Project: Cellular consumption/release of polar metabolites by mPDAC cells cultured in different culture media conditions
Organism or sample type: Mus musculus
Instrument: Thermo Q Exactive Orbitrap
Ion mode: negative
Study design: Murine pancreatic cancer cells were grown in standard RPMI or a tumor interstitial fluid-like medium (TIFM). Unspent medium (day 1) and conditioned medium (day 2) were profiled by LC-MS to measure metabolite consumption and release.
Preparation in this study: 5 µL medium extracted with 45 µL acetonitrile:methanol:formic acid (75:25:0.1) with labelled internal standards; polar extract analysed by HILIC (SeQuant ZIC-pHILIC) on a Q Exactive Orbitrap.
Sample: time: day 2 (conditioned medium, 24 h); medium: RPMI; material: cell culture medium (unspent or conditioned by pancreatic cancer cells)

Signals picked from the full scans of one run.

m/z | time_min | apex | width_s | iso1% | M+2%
159.519 | 8.25 | 1.2e5 | 14 | - | -
96.986 | 8.25 | 9.5e4 | 76 | - | -
293.178 | 8.25 | 8.2e4 | 39 | - | -
140.073 | 8.25 | 6.6e4 | 74 | - | -
159.460 | 8.25 | 5.5e4 | 12 | - | -
201.115 | 8.25 | 4.6e4 | 25 | - | -
360.122 | 8.25 | 3.4e4 | 7 | - | -
102.876 | 8.25 | 3.3e4 | 8 | - | -
105.020 | 8.27 | 1.4e5 | 13 | - | -
273.103 | 8.27 | 1.1e5 | 12 | - | -
130.052 | 8.27 | 4.4e4 | 17 | - | -
262.058 | 8.27 | 4.2e4 | 6 | - | -
328.167 | 8.27 | 3.8e4 | 8 | - | -
252.090 | 8.27 | 3.7e4 | 5 | - | -
105.003 | 8.27 | 3.6e4 | 42 | - | -
85.188 | 8.27 | 2.9e4 | 6 | - | -
236.006 | 8.29 | 2.2e5 | 26 | - | -
198.036 | 8.29 | 1.5e5 | 24 | - | -
503.104 | 8.29 | 1.3e5 | 14 | - | -
283.266 | 8.29 | 1.2e5 | 92 | - | -
136.053 | 8.29 | 1.1e5 | 6 | - | -
189.078 | 8.29 | 7.1e4 | 39 | - | -
384.167 | 8.29 | 5.9e4 | 8 | - | -
115.004 | 8.29 | 5.7e4 | 18 | - | -
225.073 | 8.29 | 5.2e4 | 10 | - | -
323.050 | 8.29 | 5.1e4 | 26 | - | -
359.980 | 8.29 | 3.7e4 | 9 | - | -
187.063 | 8.29 | 3.7e4 | 25 | - | -
156.097 | 8.31 | 1.6e5 | 9 | - | -
128.011 | 8.31 | 1.5e5 | 12 | - | -
502.108 | 8.31 | 5.3e4 | 7 | - | -
94.990 | 8.31 | 4.2e4 | 8 | - | -
80.966 | 8.31 | 3.3e4 | 46 | - | -
258.003 | 8.31 | 3.2e4 | 20 | - | -
308.015 | 8.31 | 3.0e4 | 9 | - | -
260.109 | 8.31 | 2.9e4 | 6 | - | -
226.076 | 8.31 | 2.4e4 | 7 | - | -
301.128 | 8.33 | 9.8e4 | 7 | - | -
135.046 | 8.33 | 8.6e4 | 17 | - | -
133.993 | 8.33 | 4.1e4 | 8 | - | -
